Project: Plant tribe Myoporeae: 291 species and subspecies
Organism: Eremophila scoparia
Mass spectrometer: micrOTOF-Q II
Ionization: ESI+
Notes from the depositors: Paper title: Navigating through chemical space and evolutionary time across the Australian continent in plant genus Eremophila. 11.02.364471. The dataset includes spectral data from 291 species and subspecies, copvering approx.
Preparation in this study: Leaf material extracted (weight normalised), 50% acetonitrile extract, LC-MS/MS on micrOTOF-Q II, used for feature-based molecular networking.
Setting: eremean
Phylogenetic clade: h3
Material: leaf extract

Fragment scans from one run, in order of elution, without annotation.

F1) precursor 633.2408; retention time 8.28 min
79.052  0.055, 81.070  0.285, 82.072  0.053, 105.033  0.652, 121.101  0.112, 147.043  0.059, 149.096  1.000, 150.103  0.163, 165.053  0.231, 167.107  0.756, 168.114  0.100, 287.089  0.365, 288.094  0.135, 293.138  0.196, 311.147  0.627, 312.148  0.128, 329.158  0.359, 330.168  0.080.

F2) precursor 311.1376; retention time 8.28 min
67.053  0.076, 69.032  0.099, 79.054  0.343, 81.033  0.070, 81.071  0.061, 85.030  0.143, 93.034  0.073, 93.069  0.771, 94.074  0.071, 97.028  0.111, 107.049  0.108, 109.029  0.086, 111.042  0.088, 121.102  0.351, 131.090  0.092, 149.097  1.000, 150.099  0.112, 167.106  0.136.

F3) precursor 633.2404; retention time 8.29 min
81.071  0.165, 97.033  0.041, 105.033  0.552, 121.103  0.050, 139.113  0.062, 147.042  0.070, 149.096  1.000, 150.099  0.060, 165.052  0.234, 167.106  0.543, 168.109  0.080, 287.091  0.508, 288.092  0.060, 293.143  0.193, 311.148  0.435, 312.149  0.093, 329.162  0.252, 330.181  0.042.

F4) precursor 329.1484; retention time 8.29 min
67.055  0.042, 69.031  0.066, 79.054  0.095, 81.034  0.085, 81.070  0.187, 85.028  0.083, 93.034  0.048, 93.070  0.295, 95.086  0.041, 97.028  0.107, 109.029  0.065, 111.046  0.095, 121.102  0.229, 127.040  0.100, 131.084  0.046, 149.097  1.000, 150.100  0.118, 167.108  0.087.

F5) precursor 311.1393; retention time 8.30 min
69.035  0.132, 79.055  0.286, 81.033  0.124, 85.028  0.190, 91.053  0.129, 93.033  0.084, 93.070  0.768, 94.072  0.076, 97.027  0.221, 105.069  0.093, 107.046  0.064, 109.028  0.093, 111.043  0.124, 121.100  0.492, 131.087  0.125, 149.095  1.000, 150.098  0.100, 167.103  0.155.

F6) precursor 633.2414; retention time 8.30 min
81.069  0.192, 105.033  0.421, 119.048  0.061, 139.112  0.054, 147.047  0.071, 149.096  1.000, 150.099  0.094, 165.053  0.139, 167.108  0.428, 168.112  0.058, 287.091  0.364, 288.097  0.081, 293.133  0.108, 294.137  0.044, 311.152  0.316, 312.149  0.079, 329.159  0.301, 330.169  0.053.

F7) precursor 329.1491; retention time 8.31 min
69.033  0.094, 79.053  0.114, 81.032  0.102, 81.069  0.243, 85.029  0.077, 93.035  0.110, 93.070  0.246, 97.030  0.072, 109.026  0.058, 111.044  0.102, 121.101  0.292, 127.039  0.070, 145.053  0.052, 149.096  1.000, 150.100  0.103, 167.108  0.105, 237.078  0.048, 293.136  0.059.

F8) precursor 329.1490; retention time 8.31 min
69.034  0.069, 79.053  0.082, 81.033  0.085, 81.069  0.180, 85.027  0.071, 93.032  0.050, 93.069  0.217, 97.029  0.087, 99.045  0.038, 109.027  0.038, 111.043  0.118, 121.101  0.322, 125.062  0.027, 127.038  0.042, 149.096  1.000, 150.102  0.103, 167.109  0.087, 293.152  0.036.

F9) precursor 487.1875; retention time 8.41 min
92.061  0.020, 119.052  0.025, 147.044  1.000, 148.048  0.137, 149.051  0.021, 149.095  0.168, 177.053  0.030, 187.138  0.022, 189.157  0.022, 201.168  0.026, 205.163  0.033, 219.231  0.023, 303.090  0.030, 305.139  0.094, 469.185  0.050.

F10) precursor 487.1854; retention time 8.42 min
81.068  0.031, 91.052  0.040, 119.050  0.027, 121.103  0.039, 139.108  0.027, 147.045  1.000, 147.106  0.030, 148.047  0.127, 149.051  0.025, 149.096  0.205, 150.098  0.029, 189.157  0.025, 205.157  0.026, 303.087  0.063, 305.138  0.139, 370.862  0.023, 407.358  0.024, 469.175  0.024.

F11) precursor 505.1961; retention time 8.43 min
81.070  0.050, 91.054  0.023, 119.049  0.023, 147.044  1.000, 148.047  0.112, 149.097  0.137, 305.135  0.029, 321.101  0.024, 469.193  0.036.

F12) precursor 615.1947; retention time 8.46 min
81.070  0.365, 82.073  0.058, 93.071  0.125, 121.101  0.089, 145.059  0.053, 149.096  0.964, 150.098  0.050, 167.106  0.584, 168.112  0.081, 177.052  0.136, 287.052  1.000, 288.064  0.115, 293.135  0.257, 311.146  0.283, 312.163  0.057, 323.111  0.052, 329.155  0.230, 330.172  0.072.

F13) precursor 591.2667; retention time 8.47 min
145.029  0.051, 149.093  0.025, 175.156  0.021, 177.054  1.000, 177.119  0.039, 178.057  0.125, 195.066  0.028, 217.158  0.021, 219.175  0.038, 235.169  0.039, 299.106  0.022, 339.107  0.132, 340.104  0.042.

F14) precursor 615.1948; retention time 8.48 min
81.069  0.299, 93.071  0.038, 121.101  0.143, 127.037  0.047, 149.096  0.864, 150.100  0.078, 167.107  0.608, 168.108  0.077, 177.052  0.052, 187.126  0.030, 287.056  1.000, 288.057  0.182, 293.136  0.156, 294.134  0.049, 311.147  0.217, 312.150  0.053, 329.162  0.261, 330.179  0.069.

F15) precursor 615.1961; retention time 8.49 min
81.070  0.261, 121.105  0.075, 139.111  0.044, 145.046  0.034, 149.096  0.743, 150.101  0.058, 167.106  0.610, 168.113  0.062, 177.056  0.045, 237.074  0.041, 287.055  1.000, 288.059  0.252, 293.137  0.138, 294.149  0.033, 311.150  0.234, 312.160  0.061, 329.157  0.283, 330.159  0.049.

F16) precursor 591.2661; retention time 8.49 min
145.030  0.044, 177.054  1.000, 178.059  0.108, 217.160  0.024, 219.175  0.051, 235.167  0.023, 321.093  0.026, 339.108  0.213, 340.107  0.043.

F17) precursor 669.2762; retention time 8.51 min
81.071  0.194, 137.059  0.682, 138.066  0.099, 149.097  1.000, 150.104  0.108, 163.074  0.134, 167.106  0.332, 175.076  0.756, 291.098  0.130, 293.142  0.195, 311.128  0.426, 312.139  0.081, 323.129  0.430, 324.137  0.140, 325.138  0.141, 325.176  0.128, 329.158  0.101, 329.199  0.100.

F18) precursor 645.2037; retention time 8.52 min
79.057  0.066, 81.069  0.278, 95.088  0.032, 121.101  0.093, 149.097  1.000, 150.104  0.107, 167.106  0.590, 168.108  0.107, 177.057  0.133, 178.060  0.032, 293.141  0.156, 311.151  0.276, 312.145  0.057, 317.064  0.854, 318.067  0.158, 319.065  0.033, 329.160  0.295, 330.167  0.046.

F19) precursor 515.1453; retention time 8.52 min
119.049  0.023, 145.028  0.073, 147.043  0.384, 148.044  0.039, 177.055  1.000, 178.057  0.130, 179.061  0.022.

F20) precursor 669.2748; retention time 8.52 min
81.069  0.188, 137.061  0.550, 138.065  0.094, 149.097  1.000, 150.097  0.106, 161.059  0.097, 163.074  0.103, 167.106  0.278, 175.074  0.387, 176.078  0.093, 199.077  0.098, 291.101  0.121, 293.140  0.141, 311.138  0.264, 312.131  0.094, 323.125  0.422, 325.133  0.110, 329.161  0.133.

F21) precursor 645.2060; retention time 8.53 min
81.069  0.319, 93.071  0.034, 111.040  0.033, 121.102  0.104, 127.038  0.059, 139.113  0.056, 149.097  0.857, 150.099  0.099, 167.107  0.644, 168.111  0.100, 177.054  0.038, 293.136  0.173, 311.148  0.272, 312.150  0.043, 317.064  1.000, 318.068  0.164, 329.158  0.301, 330.164  0.045.

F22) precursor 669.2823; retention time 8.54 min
81.069  0.254, 137.060  0.403, 149.096  1.000, 150.100  0.110, 161.067  0.111, 163.078  0.161, 167.108  0.366, 168.110  0.073, 175.076  0.505, 199.100  0.086, 291.101  0.069, 293.140  0.229, 311.138  0.427, 312.137  0.134, 323.129  0.664, 324.129  0.102, 325.138  0.109, 341.135  0.072.

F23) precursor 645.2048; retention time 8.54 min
79.054  0.027, 81.069  0.323, 82.073  0.031, 121.102  0.088, 127.038  0.032, 139.111  0.051, 145.048  0.029, 149.096  0.838, 150.100  0.088, 167.107  0.633, 168.108  0.090, 293.136  0.171, 294.142  0.040, 311.148  0.218, 317.064  1.000, 318.069  0.157, 329.158  0.295, 330.162  0.049.

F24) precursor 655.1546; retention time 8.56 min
135.083  0.031, 145.044  0.035, 177.054  1.000, 178.060  0.110, 311.147  0.044, 312.157  0.031, 317.059  0.155, 318.062  0.033, 321.100  0.122, 339.104  0.109, 391.309  0.040, 517.013  0.051.

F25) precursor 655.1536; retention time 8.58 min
177.055  1.000, 178.057  0.118, 179.063  0.060, 317.065  0.171, 321.103  0.072, 322.106  0.040, 339.105  0.124, 340.131  0.043, 366.369  0.033.

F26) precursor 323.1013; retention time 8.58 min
83.047  0.043, 145.031  0.192, 146.036  0.043, 174.077  0.061, 177.055  1.000, 177.111  0.082, 178.056  0.130.

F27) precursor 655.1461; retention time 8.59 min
85.030  0.032, 145.029  0.054, 167.108  0.056, 177.055  1.000, 178.054  0.089, 195.062  0.035, 255.197  0.028, 291.197  0.035, 311.132  0.032, 317.062  0.145, 318.069  0.039, 321.097  0.075, 322.115  0.030, 329.151  0.048, 339.104  0.171, 341.126  0.030, 572.831  0.030.

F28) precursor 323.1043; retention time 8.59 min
145.028  0.224, 177.055  1.000, 178.054  0.122, 203.155  0.044.

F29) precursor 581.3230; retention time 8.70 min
81.071  0.046, 121.102  0.050, 149.095  1.000, 150.101  0.049, 156.103  0.035, 167.105  0.206, 168.112  0.050, 175.208  0.035, 217.158  0.138, 219.173  0.054, 235.168  0.305, 236.172  0.044, 253.174  0.099, 293.136  0.069, 294.140  0.048, 311.150  0.524, 312.155  0.091, 329.159  0.086.

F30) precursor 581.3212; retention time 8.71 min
93.069  0.035, 121.100  0.060, 135.082  0.051, 149.096  1.000, 150.102  0.069, 167.105  0.318, 217.157  0.144, 219.170  0.075, 235.168  0.292, 236.175  0.036, 253.182  0.197, 254.188  0.048, 293.140  0.097, 294.139  0.044, 311.148  0.629, 312.151  0.123, 329.152  0.088, 527.298  0.037.

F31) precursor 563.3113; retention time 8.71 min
97.026  0.060, 135.079  0.071, 149.095  1.000, 150.101  0.086, 167.107  0.175, 177.055  0.286, 189.158  0.061, 217.157  0.269, 219.171  0.053, 235.172  0.168, 251.161  0.055, 253.182  0.078, 255.107  0.055, 293.143  0.064, 307.167  0.066, 311.145  0.387, 325.153  0.073, 339.083  0.054.

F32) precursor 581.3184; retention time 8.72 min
93.069  0.052, 121.100  0.076, 135.086  0.041, 135.115  0.040, 145.049  0.033, 149.096  1.000, 150.100  0.101, 167.104  0.253, 217.159  0.172, 218.164  0.052, 219.176  0.089, 235.169  0.256, 236.176  0.049, 253.176  0.183, 293.136  0.094, 311.148  0.674, 312.148  0.136, 329.163  0.114.

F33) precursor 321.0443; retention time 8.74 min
77.037  0.063, 105.033  1.000, 105.078  0.027, 106.038  0.073, 107.051  0.032, 135.046  0.029, 150.035  0.034, 163.039  0.924, 164.041  0.048, 175.097  0.027, 177.053  0.043, 181.005  0.256, 183.005  0.061, 203.174  0.030, 285.072  0.031.

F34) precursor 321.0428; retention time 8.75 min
77.039  0.094, 105.033  1.000, 106.039  0.031, 135.045  0.060, 146.033  0.022, 150.031  0.061, 163.040  0.760, 164.044  0.077, 177.058  0.030, 181.008  0.205, 182.008  0.039, 183.003  0.102, 285.087  0.028.

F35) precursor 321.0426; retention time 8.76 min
77.039  0.058, 79.050  0.021, 105.034  1.000, 106.038  0.039, 107.048  0.042, 113.055  0.025, 135.050  0.028, 145.033  0.037, 150.030  0.046, 163.039  0.771, 164.040  0.085, 165.082  0.024, 173.146  0.024, 177.049  0.034, 181.006  0.224, 182.006  0.045, 183.005  0.090, 285.090  0.043.

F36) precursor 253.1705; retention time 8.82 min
71.050  0.428, 81.067  0.102, 93.070  0.130, 95.048  0.133, 95.087  0.054, 99.044  1.000, 100.048  0.121, 119.086  0.371, 121.102  0.156, 123.093  0.060, 131.084  0.060, 133.104  0.084, 147.119  0.064, 149.140  0.076, 157.099  0.057, 159.121  0.149, 161.096  0.053, 175.108  0.078.

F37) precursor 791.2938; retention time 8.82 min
81.069  0.034, 149.096  0.199, 150.098  0.058, 163.038  1.000, 164.041  0.117, 167.107  0.331, 275.129  0.036, 293.134  0.149, 294.150  0.034, 309.098  0.085, 311.151  0.068, 312.153  0.033, 317.107  0.041, 473.178  0.192, 474.181  0.065, 491.192  0.165, 492.186  0.105, 619.237  0.049.

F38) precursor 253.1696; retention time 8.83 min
71.048  0.249, 72.050  0.032, 81.069  0.070, 91.052  0.060, 93.070  0.059, 95.050  0.088, 95.087  0.044, 99.044  1.000, 100.055  0.045, 107.085  0.046, 109.105  0.039, 119.087  0.229, 121.102  0.073, 131.085  0.046, 133.100  0.057, 135.115  0.037, 145.107  0.037, 159.117  0.133.

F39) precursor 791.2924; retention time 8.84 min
81.070  0.044, 149.097  0.194, 150.098  0.036, 163.039  1.000, 164.043  0.092, 167.108  0.298, 275.125  0.057, 293.140  0.113, 294.141  0.041, 309.097  0.071, 311.148  0.076, 313.162  0.033, 473.180  0.225, 474.171  0.076, 491.190  0.234, 492.189  0.044, 619.238  0.060, 637.237  0.039.

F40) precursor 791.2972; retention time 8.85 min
81.070  0.039, 149.095  0.241, 163.039  1.000, 164.044  0.118, 165.050  0.034, 167.107  0.363, 275.130  0.078, 293.135  0.121, 309.097  0.092, 311.151  0.059, 313.158  0.043, 317.109  0.042, 473.184  0.192, 474.181  0.071, 491.189  0.273, 491.309  0.045, 492.195  0.075, 619.242  0.066.

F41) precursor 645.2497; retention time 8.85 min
81.069  0.074, 149.096  0.256, 150.100  0.023, 163.039  1.000, 164.040  0.118, 167.107  0.234, 168.111  0.036, 245.078  0.023, 293.138  0.028, 311.150  0.048, 317.065  0.041, 473.182  0.057, 491.193  0.101, 492.199  0.048.

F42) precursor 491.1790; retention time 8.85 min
81.071  0.178, 93.068  0.090, 121.104  0.139, 145.096  0.046, 149.096  0.444, 150.100  0.076, 163.039  1.000, 164.040  0.130, 167.105  0.096, 473.275  0.046.

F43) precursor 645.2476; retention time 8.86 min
81.069  0.067, 149.095  0.259, 150.103  0.028, 163.039  1.000, 164.042  0.113, 165.056  0.029, 167.107  0.221, 168.109  0.030, 245.088  0.024, 293.138  0.028, 307.080  0.028, 311.148  0.047, 317.062  0.031, 317.100  0.021, 473.179  0.054, 491.192  0.072, 492.191  0.034, 493.212  0.023.

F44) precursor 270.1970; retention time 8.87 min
71.049  0.114, 81.067  0.123, 91.054  0.072, 93.070  0.079, 95.047  0.054, 99.045  1.000, 100.045  0.067, 107.091  0.068, 109.104  0.053, 119.087  0.199, 121.101  0.072, 123.085  0.064, 131.080  0.056, 133.101  0.053, 149.153  0.049, 159.119  0.162, 175.148  0.087, 199.156  0.051.

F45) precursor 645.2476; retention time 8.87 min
81.068  0.082, 121.100  0.031, 139.109  0.022, 149.096  0.212, 163.039  1.000, 164.042  0.113, 167.106  0.184, 293.136  0.031, 311.148  0.050, 317.066  0.033, 329.160  0.025, 473.183  0.051, 491.198  0.113, 492.195  0.025.

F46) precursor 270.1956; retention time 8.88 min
69.072  0.060, 71.047  0.133, 81.070  0.064, 93.069  0.093, 96.093  0.086, 99.043  1.000, 100.055  0.066, 105.066  0.131, 107.082  0.096, 119.088  0.266, 121.100  0.103, 124.062  0.055, 131.094  0.071, 135.116  0.060, 137.132  0.060, 159.120  0.131, 165.132  0.058, 175.153  0.055.

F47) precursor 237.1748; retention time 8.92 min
67.052  0.147, 69.032  1.000, 79.054  0.119, 81.070  0.205, 91.052  0.158, 93.071  0.507, 95.086  0.153, 107.086  0.310, 109.101  0.473, 111.078  0.275, 121.104  0.118, 123.115  0.173, 131.086  0.146, 133.099  0.146, 135.079  0.400, 135.117  0.581, 159.118  0.162, 161.130  0.141.

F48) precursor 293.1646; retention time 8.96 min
81.068  0.295, 95.085  0.250, 107.085  0.440, 109.065  0.469, 119.086  0.322, 121.101  0.333, 131.084  0.251, 135.083  0.248, 139.075  0.233, 145.101  0.342, 147.115  0.242, 161.096  0.333, 173.096  0.521, 173.127  0.424, 175.111  0.581, 187.149  0.357, 215.141  1.000, 233.156  0.316.

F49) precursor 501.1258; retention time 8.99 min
109.064  0.197, 123.078  0.038, 145.025  0.053, 151.109  0.135, 163.042  0.172, 173.106  0.053, 175.110  0.071, 177.054  1.000, 178.056  0.092, 179.059  0.030, 181.047  0.031, 215.142  0.071, 215.196  0.044, 217.155  0.035, 233.158  0.050, 293.182  0.059, 457.329  0.031.

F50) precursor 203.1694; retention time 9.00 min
67.052  0.252, 69.070  0.184, 79.054  0.212, 81.069  0.686, 91.052  0.267, 93.072  0.130, 95.085  0.433, 105.070  1.000, 106.072  0.129, 107.086  0.264, 109.102  0.246, 119.086  0.856, 121.101  0.163, 133.101  0.553, 145.103  0.172, 147.115  0.507, 160.116  0.124, 161.129  0.233.

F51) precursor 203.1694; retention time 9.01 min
67.054  0.116, 69.069  0.107, 79.053  0.132, 81.071  0.279, 91.056  0.173, 93.069  0.079, 95.086  0.307, 105.070  1.000, 107.085  0.114, 109.101  0.143, 119.085  0.500, 121.103  0.078, 123.115  0.074, 133.101  0.420, 134.102  0.079, 145.103  0.188, 147.116  0.315, 161.137  0.090.

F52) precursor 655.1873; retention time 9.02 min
145.032  0.020, 163.038  0.229, 164.045  0.028, 165.054  0.030, 177.055  1.000, 178.059  0.105, 179.059  0.022, 181.051  0.045, 182.056  0.036, 339.106  0.047, 501.139  0.046.

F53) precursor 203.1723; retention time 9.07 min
67.057  0.218, 69.071  0.097, 79.053  0.162, 81.070  0.170, 91.055  0.332, 93.068  0.183, 95.088  0.158, 105.069  1.000, 106.071  0.096, 107.084  0.255, 109.104  0.134, 119.085  0.736, 131.089  0.186, 133.100  0.627, 145.099  0.177, 147.117  0.354, 159.116  0.121, 161.131  0.119.

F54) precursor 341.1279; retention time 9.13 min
105.069  0.075, 109.067  0.065, 133.064  0.078, 137.060  1.000, 138.067  0.103, 161.059  0.268, 175.075  0.285, 187.079  0.087, 199.086  0.081, 219.080  0.119, 251.108  0.368, 252.110  0.075, 259.067  0.096, 263.109  0.119, 279.101  0.075, 280.102  0.081, 291.103  0.077, 292.112  0.067.

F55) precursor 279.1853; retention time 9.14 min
81.070  0.233, 95.084  0.332, 105.070  0.212, 107.085  0.346, 109.101  0.702, 117.069  0.332, 119.086  0.287, 121.101  0.282, 123.114  0.481, 133.101  0.274, 135.115  0.355, 145.102  0.696, 159.118  1.000, 163.111  0.201, 173.133  0.238, 175.148  0.349, 201.166  0.735, 219.178  0.291.

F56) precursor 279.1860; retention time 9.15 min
81.069  0.285, 93.070  0.299, 95.085  0.368, 107.086  0.410, 109.102  0.574, 117.069  0.296, 119.084  0.341, 121.101  0.234, 123.119  0.406, 131.086  0.303, 133.101  0.298, 145.101  0.637, 159.118  1.000, 161.132  0.244, 173.131  0.235, 175.148  0.305, 201.164  0.792, 219.175  0.284.

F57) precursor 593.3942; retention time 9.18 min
161.154  0.023, 177.059  0.036, 201.163  0.100, 202.161  0.023, 219.174  1.000, 220.181  0.211, 221.201  0.023, 251.163  0.021, 279.196  0.333, 280.196  0.056.

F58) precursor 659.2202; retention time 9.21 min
149.098  0.158, 150.101  0.061, 177.048  0.060, 219.096  0.053, 219.213  0.053, 226.143  0.053, 293.148  0.053, 311.188  0.051, 331.081  1.000, 331.229  0.071, 332.087  0.101, 641.199  0.171, 641.346  0.085, 642.240  0.123.

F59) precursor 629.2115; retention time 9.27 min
81.068  0.032, 149.096  0.168, 167.104  0.061, 301.070  1.000, 301.181  0.044, 302.081  0.160, 311.145  0.035, 611.219  0.116, 612.229  0.048.

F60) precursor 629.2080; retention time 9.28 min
81.071  0.027, 149.097  0.115, 167.107  0.045, 293.129  0.040, 301.069  1.000, 302.070  0.173, 303.072  0.030, 311.156  0.044, 454.717  0.024, 611.202  0.139, 612.216  0.031.

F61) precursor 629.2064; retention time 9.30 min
93.068  0.026, 149.095  0.182, 191.120  0.026, 301.071  1.000, 302.071  0.234, 311.147  0.042, 311.194  0.036, 611.213  0.167, 612.214  0.096.

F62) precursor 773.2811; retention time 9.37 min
119.085  0.072, 147.062  0.053, 149.099  0.127, 163.041  1.000, 164.042  0.082, 265.894  0.050, 309.096  0.058, 429.181  0.063, 447.211  0.078, 473.175  0.133, 474.171  0.065, 619.252  0.049, 627.260  0.071.

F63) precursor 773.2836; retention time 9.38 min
111.041  0.081, 111.063  0.055, 147.042  0.095, 149.098  0.101, 163.039  1.000, 164.044  0.060, 285.138  0.082, 303.157  0.100, 309.100  0.117, 411.191  0.057, 447.193  0.129, 457.201  0.072, 465.204  0.063, 473.206  0.088, 619.250  0.078, 620.227  0.051, 627.240  0.116, 627.300  0.055.

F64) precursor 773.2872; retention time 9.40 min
121.103  0.059, 135.048  0.032, 137.062  0.030, 147.045  0.075, 149.096  0.105, 163.038  1.000, 164.042  0.077, 291.081  0.037, 295.156  0.032, 303.173  0.042, 309.100  0.043, 447.200  0.053, 447.277  0.037, 457.183  0.041, 473.181  0.127, 475.191  0.043, 619.255  0.076, 627.235  0.070.

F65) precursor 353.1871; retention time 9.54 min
107.087  0.055, 121.097  0.044, 131.085  0.050, 133.104  0.044, 135.081  0.205, 145.102  0.093, 147.118  0.053, 149.098  0.054, 159.084  0.081, 161.096  0.090, 173.096  0.370, 174.099  0.073, 175.112  0.063, 187.112  0.097, 197.132  0.137, 215.143  1.000, 216.146  0.136, 233.153  0.170.

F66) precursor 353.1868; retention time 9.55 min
93.070  0.073, 121.101  0.076, 133.101  0.053, 135.081  0.196, 145.100  0.053, 159.081  0.102, 160.086  0.052, 161.098  0.101, 173.096  0.339, 174.099  0.070, 175.113  0.067, 187.113  0.053, 187.147  0.056, 191.142  0.068, 197.130  0.124, 215.143  1.000, 216.147  0.134, 233.153  0.115.

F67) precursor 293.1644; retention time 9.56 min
93.070  0.158, 105.069  0.183, 107.086  0.438, 109.065  0.190, 131.085  0.189, 135.082  0.252, 145.101  0.365, 149.097  0.331, 159.080  0.334, 159.116  0.161, 160.089  0.174, 161.096  0.155, 173.097  0.601, 187.146  0.239, 197.131  0.132, 215.143  1.000, 216.146  0.186, 233.150  0.111.

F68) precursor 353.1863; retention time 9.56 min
107.084  0.042, 121.101  0.062, 123.078  0.057, 133.099  0.037, 135.081  0.174, 145.101  0.046, 159.078  0.099, 161.095  0.106, 173.096  0.379, 174.099  0.086, 177.092  0.037, 187.111  0.054, 187.147  0.068, 191.141  0.073, 197.134  0.092, 215.143  1.000, 216.147  0.117, 233.154  0.176.

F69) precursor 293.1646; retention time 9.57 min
81.069  0.141, 93.069  0.150, 105.071  0.166, 107.085  0.599, 109.064  0.209, 131.086  0.213, 135.081  0.350, 145.100  0.414, 149.097  0.323, 159.081  0.232, 160.086  0.195, 161.097  0.157, 173.097  0.654, 173.126  0.265, 187.147  0.211, 197.135  0.117, 215.143  1.000, 216.144  0.175.

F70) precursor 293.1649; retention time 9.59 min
105.070  0.296, 107.085  0.724, 109.065  0.292, 131.085  0.187, 135.080  0.283, 145.100  0.349, 149.096  0.320, 159.079  0.315, 160.088  0.195, 161.095  0.164, 173.096  0.636, 173.126  0.261, 174.100  0.121, 187.110  0.137, 187.147  0.287, 197.133  0.140, 215.142  1.000, 216.147  0.147.

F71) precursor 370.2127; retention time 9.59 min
111.103  0.040, 121.092  0.039, 121.111  0.050, 135.081  0.108, 161.093  0.068, 173.095  0.186, 177.089  0.039, 187.109  0.047, 187.178  0.045, 191.141  0.085, 197.148  0.046, 215.142  1.000, 216.145  0.229, 233.153  0.158, 234.203  0.054, 239.131  0.038, 275.162  0.041, 293.180  0.065.

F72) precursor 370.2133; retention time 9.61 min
121.100  0.069, 135.081  0.056, 157.101  0.041, 161.097  0.051, 173.096  0.203, 173.132  0.050, 177.122  0.047, 179.104  0.049, 187.112  0.068, 187.144  0.058, 191.102  0.076, 191.139  0.084, 197.126  0.058, 215.143  1.000, 216.143  0.156, 233.151  0.156, 234.158  0.065, 293.176  0.062.

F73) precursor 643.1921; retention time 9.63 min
107.100  0.024, 145.021  0.031, 149.100  0.022, 177.055  1.000, 177.176  0.021, 178.058  0.134, 207.141  0.086, 215.143  0.038, 248.068  0.021, 267.088  0.021, 293.179  0.058, 317.086  0.039, 339.111  0.103.

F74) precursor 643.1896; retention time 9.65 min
121.100  0.028, 149.093  0.033, 177.055  1.000, 178.060  0.118, 189.130  0.030, 195.078  0.035, 207.133  0.121, 208.141  0.037, 252.166  0.032, 339.105  0.100, 358.196  0.033, 365.167  0.032, 403.108  0.029.
